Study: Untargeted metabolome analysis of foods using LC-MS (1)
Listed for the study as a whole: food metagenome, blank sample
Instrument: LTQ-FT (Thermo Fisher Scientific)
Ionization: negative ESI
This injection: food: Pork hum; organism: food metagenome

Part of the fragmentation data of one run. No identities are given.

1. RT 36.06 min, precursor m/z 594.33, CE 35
  382.31|10000
  479.29|4377
  383.36|1790
  283.22|1421
  480.42|671
  364.33|612
  228.12|252
  435.33|216
  365.40|202

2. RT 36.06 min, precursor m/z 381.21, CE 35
  266.17|10000
  337.34|541
  114.05|332

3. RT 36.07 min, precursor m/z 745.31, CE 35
  714.33|10000
  727.69|9531
  705.39|4211
  723.16|3943
  706.00|2498
  690.42|1677
  692.35|1599
  726.45|1183
  714.97|970
  699.36|895
  683.50|859
  584.35|825
  712.83|780
  679.74|770
  668.42|729
  696.76|713
  721.49|659
  718.96|597
  585.06|458
  701.50|430
  728.52|411
  735.70|403
  677.47|389
  657.67|363
  718.34|301
  687.86|286
  615.25|275
  703.88|248
  572.77|237
  674.88|234
  678.91|231
  665.95|224
  624.02|223
  593.85|207
  258.17|206

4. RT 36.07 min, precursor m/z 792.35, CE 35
  774.32|10000
  730.37|1780
  546.31|541
  756.34|425
  770.20|349
  748.47|280
  747.74|261
  644.38|212
  502.33|206

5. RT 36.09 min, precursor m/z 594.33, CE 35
  382.34|10000
  479.22|4495
  383.39|2383
  283.27|1434
  480.33|968
  364.27|689
  435.21|275
  228.26|235
  284.29|201

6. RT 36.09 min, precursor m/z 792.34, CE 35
  774.30|10000
  730.37|1499
  546.26|624
  748.34|525
  756.39|247
  769.83|245
  644.33|239
  502.36|231

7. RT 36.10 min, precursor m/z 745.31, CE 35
  714.42|10000
  727.65|7881
  705.57|4238
  723.13|3269
  692.36|1403
  721.38|1373
  690.28|820
  736.21|798
  699.47|750
  712.79|723
  683.54|665
  584.73|654
  726.83|527
  718.70|513
  696.57|415
  679.33|412
  258.12|388
  728.41|378
  723.98|349
  648.25|313
  629.28|240
  701.41|221
  606.56|210

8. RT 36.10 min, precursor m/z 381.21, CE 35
  266.19|10000
  337.33|557
  113.92|270

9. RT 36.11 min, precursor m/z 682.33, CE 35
  638.37|10000
  469.35|5825
  566.29|4429
  439.32|2148
  594.38|2078
  567.41|1182
  470.48|1135
  440.35|550
  664.41|398
  536.39|363
  451.35|325
  325.38|316
  537.35|266
  663.37|210

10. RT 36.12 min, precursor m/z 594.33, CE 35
  382.32|10000
  479.28|4128
  383.35|1879
  283.18|1178
  480.36|925
  364.35|572
  435.30|230
  392.43|211
  284.29|203

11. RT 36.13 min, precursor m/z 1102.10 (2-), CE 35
  1979.30|10000
  1717.86|3672
  1718.86|3281
  923.52|2534
  931.76|2212
  969.56|1864
  970.19|1863
  1262.71|1816
  1084.17|1609
  1621.92|1556
  1085.00|1501
  1620.89|1356
  468.32|1257
  924.55|993
  1263.75|864
  961.21|787
  980.41|728
  1080.17|728
  1719.84|674
  1036.72|638
  997.58|561
  858.75|491
  1864.44|432
  1071.00|415
  1085.66|406
  906.47|372
  810.46|371
  800.68|370
  739.42|348
  469.41|345
  1015.18|312
  1071.85|277
  941.62|254
  486.36|250
  1014.48|222

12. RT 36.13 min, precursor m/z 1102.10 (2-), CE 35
  1717.78|10000
  969.65|6313
  923.46|5728
  1262.73|4922
  1620.92|3557
  1084.74|3320
  1718.82|3315
  468.29|2903
  931.58|1926
  960.99|1782
  1070.83|1429
  980.24|1305
  1083.52|1221
  1079.56|1135
  739.33|1074
  1036.78|1064
  1014.62|1014
  1863.97|981
  997.65|858
  799.13|848
  924.61|817
  1080.37|739
  1621.95|731
  486.46|651
  491.40|624
  932.22|604
  1452.91|590
  810.32|572
  1135.71|525
  1087.31|522
  1058.37|509
  941.31|477
  800.50|468
  1218.61|451
  1081.21|444
  858.35|435

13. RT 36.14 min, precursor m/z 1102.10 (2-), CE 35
  1718.94|10000
  1717.85|8076
  969.94|7744
  923.42|5415
  931.89|3833
  1084.59|3564
  924.51|3528
  468.30|3518
  1263.64|3193
  1621.88|3162
  1085.42|2922
  1262.74|2913
  1719.93|2820
  1620.88|2805
  961.00|1477
  1014.88|1473
  1037.51|1261
  1080.34|1194
  739.36|1179
  980.43|1122
  1622.91|1108
  469.53|994
  932.78|988
  1071.49|969
  970.80|963
  961.75|841
  1036.54|831
  906.60|820
  1264.66|774
  997.66|762
  491.47|745
  810.14|732
  1447.60|729
  981.23|695
  858.62|663
  941.76|655

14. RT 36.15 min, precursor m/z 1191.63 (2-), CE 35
  1797.90|10000
  1798.93|7969
  566.30|4573
  1173.47|2993
  1170.71|1553
  1118.36|1531
  898.48|1510
  899.13|1487
  1174.35|1388
  1169.83|963
  1160.39|948
  1781.58|736
  1172.45|726
  567.43|676
  1161.45|578
  584.38|556
  987.26|488
  1780.92|476
  1799.93|468
  1133.97|449
  1096.46|396
  1159.65|394
  1175.83|351
  1129.34|347
  1013.54|334
  1624.89|332
  1162.23|320
  1085.64|313
  978.48|312
  1168.50|303
  889.91|294
  548.33|254
  1896.33|249
  877.97|248
  1389.55|247
  486.42|245

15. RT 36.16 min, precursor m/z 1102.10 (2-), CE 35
  1717.81|10000
  1718.85|9570
  969.83|8511
  923.53|6436
  1262.69|4978
  1620.88|4536
  931.84|3887
  468.33|3455
  1084.44|2927
  1085.21|2908
  924.56|2622
  1621.98|2297
  1263.71|1973
  739.38|1439
  1079.94|1390
  997.57|1371
  1036.97|1357
  960.93|1342
  980.00|1138
  961.66|1076
  799.24|1066
  1864.05|981
  1071.25|908
  1015.12|842
  1452.74|842
  980.66|761
  469.36|746
  810.27|699
  1049.47|693
  800.39|658
  858.88|630
  906.51|594
  1219.73|593
  1063.37|560
  340.25|543
  970.61|536

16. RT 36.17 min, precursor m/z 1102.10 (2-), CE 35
  1717.84|10000
  1991.50|8682
  923.47|5288
  969.59|4399
  1262.72|3792
  1620.91|3118
  931.57|2625
  1718.91|2551
  1084.63|2476
  468.33|2319
  798.99|1173
  1083.96|1158
  1621.99|1050
  932.19|950
  924.57|793
  1079.55|780
  997.53|779
  1036.79|761
  960.72|754
  1014.75|719
  1080.17|662
  1263.77|648
  1085.31|648
  739.45|606
  971.98|603
  970.25|566
  906.51|565
  1863.66|522
  1603.94|516
  1219.74|516
  469.57|510
  980.13|501
  809.97|479
  1071.01|427
  1452.72|421
  941.66|399

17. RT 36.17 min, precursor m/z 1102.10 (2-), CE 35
  1998.46|10000
  1718.89|3794
  969.98|3560
  1717.85|2893
  923.51|2666
  1085.33|1869
  1719.80|1628
  1262.70|1566
  931.75|1345
  1620.98|1334
  468.28|1313
  924.54|1271
  1263.71|1218
  1084.59|953
  980.39|920
  1621.94|839
  961.30|640
  1622.94|622
  932.69|514
  1037.01|477
  1080.29|462
  469.48|445
  799.46|444
  1015.01|402
  1264.73|390
  486.31|388
  970.86|371
  1071.45|362
  739.31|327
  925.41|289
  810.43|280
  340.17|256
  997.53|254
  941.51|253
  1864.69|251
  1453.89|244

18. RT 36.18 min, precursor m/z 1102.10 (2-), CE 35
  1718.91|10000
  970.19|9932
  1719.90|6577
  924.54|5093
  1085.33|4165
  923.46|3540
  931.96|3489
  1717.96|3394
  1263.64|3147
  468.28|3137
  1621.78|2808
  1262.71|2170
  1978.46|1912
  932.71|1863
  1720.84|1633
  1622.84|1532
  925.47|1512
  971.09|1451
  1015.12|1223
  1620.79|1210
  1086.35|1135
  1264.77|1133
  961.59|1087
  799.47|986
  740.44|929
  906.57|914
  1037.42|856
  858.95|817
  469.36|811
  980.46|800
  1866.13|755
  659.50|750
  1081.15|729
  1864.88|708
  810.80|698
  1058.79|662

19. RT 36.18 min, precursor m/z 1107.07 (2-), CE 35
  1092.37|10000
  1083.46|1277
  1077.47|356
  1068.34|304
  1084.22|215

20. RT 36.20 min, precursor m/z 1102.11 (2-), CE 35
  969.88|10000
  1717.81|8950
  1718.85|7480
  923.47|6113
  1262.61|5029
  931.72|4976
  468.32|3706
  1084.50|3474
  1620.84|3430
  1621.80|3286
  924.63|3044
  1085.34|2113
  1263.68|2091
  1014.72|1726
  961.76|1305
  980.29|1240
  960.90|1225
  486.44|1196
  799.13|1182
  1719.78|1132
  997.60|1088
  941.53|1063
  1080.34|984
  1452.69|843
  1071.84|815
  1037.26|780
  739.55|764
  469.37|688
  1995.70|681
  1086.00|664
  1040.64|656
  998.65|628
  791.98|581
  677.97|555
  792.71|551
  980.94|549

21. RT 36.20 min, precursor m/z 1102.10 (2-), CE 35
  1717.82|10000
  969.64|5483
  923.52|5381
  1620.86|4541
  1262.71|4365
  1718.93|3408
  468.33|3103
  1084.60|2424
  931.52|2119
  924.55|1469
  980.22|1401
  960.91|1208
  1036.49|1152
  1263.70|974
  1057.43|760
  1037.55|729
  906.53|717
  1071.45|715
  1452.89|703
  1080.08|699
  941.54|690
  858.55|657
  1135.75|626
  1863.92|616
  1621.93|612
  491.49|611
  932.17|560
  739.47|554
  922.77|535
  1219.82|535
  1085.43|519
  1015.10|494
  1218.86|459
  1048.84|453
  997.61|437
  1038.35|425

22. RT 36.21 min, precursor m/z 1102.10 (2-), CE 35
  1717.86|10000
  1718.88|8320
  969.80|6992
  923.52|6729
  1262.71|4973
  931.82|4543
  1719.82|3877
  468.30|3645
  1621.89|3445
  1263.70|3315
  1620.81|3230
  1085.40|3193
  924.62|2903
  970.73|2529
  1084.57|1868
  980.34|1724
  960.87|1488
  739.48|1466
  810.43|1327
  932.68|1237
  1080.30|1074
  1015.15|1061
  1037.74|1022
  1622.92|1002
  740.52|977
  1036.77|922
  1264.54|783
  858.95|751
  1219.56|740
  997.62|735
  1864.02|722
  1072.14|708
  469.30|706
  486.26|699
  799.22|688
  812.53|607

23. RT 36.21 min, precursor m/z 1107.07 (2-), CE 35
  1092.36|10000
  1083.41|1246
  1068.31|273
  1077.68|258
  1077.00|208
  952.86|204

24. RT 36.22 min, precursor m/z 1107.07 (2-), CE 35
  1092.04|10000
  1083.20|1653
  1077.10|485
  1092.68|401
  1068.16|356
  1478.78|201

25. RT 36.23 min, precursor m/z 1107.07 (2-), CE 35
  1092.34|10000
  1083.75|905
  1083.15|654
  1077.41|349
  1068.33|266

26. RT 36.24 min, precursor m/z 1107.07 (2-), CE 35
  1092.09|10000
  1083.21|1338
  1077.06|437
  1068.16|344
  1478.74|251
  952.51|205

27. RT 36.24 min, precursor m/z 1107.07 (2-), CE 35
  1092.45|10000
  1093.12|2266
  1083.45|877
  1084.20|713
  1077.33|335
  1068.86|269
  1078.08|267

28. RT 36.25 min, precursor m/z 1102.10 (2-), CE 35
  1718.90|10000
  1719.91|6689
  970.07|6064
  923.46|5234
  924.54|4414
  1621.90|4270
  1263.74|3923
  468.31|3809
  1085.18|3591
  1717.98|3523
  970.83|2961
  932.02|2639
  1622.89|2131
  1037.26|1920
  980.60|1912
  1262.70|1854
  1720.90|1755
  1620.68|1710
  925.50|1705
  932.92|1628
  1264.70|1549
  961.40|1273
  469.34|1191
  1086.13|1151
  799.90|1044
  1015.28|837
  1865.83|806
  859.30|771
  997.62|730
  486.35|721
  1094.22|715
  1623.87|698
  740.43|675
  739.65|654
  1072.10|627
  907.49|564

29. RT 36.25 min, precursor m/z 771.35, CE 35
  727.35|10000
  753.36|2822
  656.31|1572
  528.26|1475
  612.41|1411
  386.21|1360
  709.47|920
  356.31|765
  752.43|726
  484.28|363
  740.38|282
  741.50|238
  640.37|234

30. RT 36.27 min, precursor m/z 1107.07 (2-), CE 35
  1092.07|10000
  1083.28|1738
  1068.20|411
  1077.06|350

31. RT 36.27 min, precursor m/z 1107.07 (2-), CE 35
  1092.41|10000
  1093.14|1924
  1083.49|1321
  1084.30|698
  1077.39|323

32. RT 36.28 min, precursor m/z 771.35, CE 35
  727.37|10000
  753.26|2820
  386.24|1632
  656.41|1516
  528.23|1335
  612.44|1332
  356.21|1016
  709.44|884
  484.23|395
  640.42|229

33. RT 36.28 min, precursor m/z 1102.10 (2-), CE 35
  1718.86|10000
  970.03|9819
  1719.87|8970
  932.19|7173
  970.73|5854
  1263.68|5854
  923.50|5645
  468.32|5630
  1085.28|5220
  924.52|4883
  1986.00|4478
  1717.98|4048
  1621.93|3901
  1262.72|3525
  1264.71|3418
  1622.95|2120
  1621.00|2114
  925.59|2076
  1720.97|1837
  961.32|1763
  980.51|1736
  1037.17|1687
  799.53|1556
  1015.36|1501
  981.30|1432
  800.22|1420
  810.44|1403
  906.49|1249
  972.32|1228
  1086.06|1106
  340.31|1101
  1093.85|1090
  469.33|1084
  1071.91|1079
  739.46|1038
  1865.02|979

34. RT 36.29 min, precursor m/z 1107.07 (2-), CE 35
  1092.62|10000
  1093.26|6450
  1083.88|1860
  1077.74|696
  1084.73|603
  1068.91|342

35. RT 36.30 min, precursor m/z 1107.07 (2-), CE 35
  1092.75|10000
  1092.13|5605
  1083.47|1666
  1084.27|938
  1077.38|485
  1068.42|386
  943.78|217
  1478.77|211

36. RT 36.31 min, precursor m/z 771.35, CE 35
  727.39|10000
  753.41|1976
  386.30|1444
  656.42|1437
  528.30|1331
  612.40|1263
  752.67|906
  356.37|893
  709.36|876
  484.30|271
  640.30|242
  430.31|204

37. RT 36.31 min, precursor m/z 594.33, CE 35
  382.30|10000
  479.30|3435
  283.28|1142
  364.36|687
  435.24|297
  228.21|246
  383.38|241
  392.34|231

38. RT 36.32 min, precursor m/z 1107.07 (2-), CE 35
  1092.90|10000
  1093.69|1227
  1084.19|679
  1083.56|479
  1084.84|388
  1068.94|284
  1078.34|222

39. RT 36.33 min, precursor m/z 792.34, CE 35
  774.31|10000
  730.35|1598
  546.33|482
  756.42|428
  740.28|252

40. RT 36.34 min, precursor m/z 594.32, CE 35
  382.32|10000
  479.31|3699
  283.26|1237
  364.38|770
  383.37|530
  392.45|257
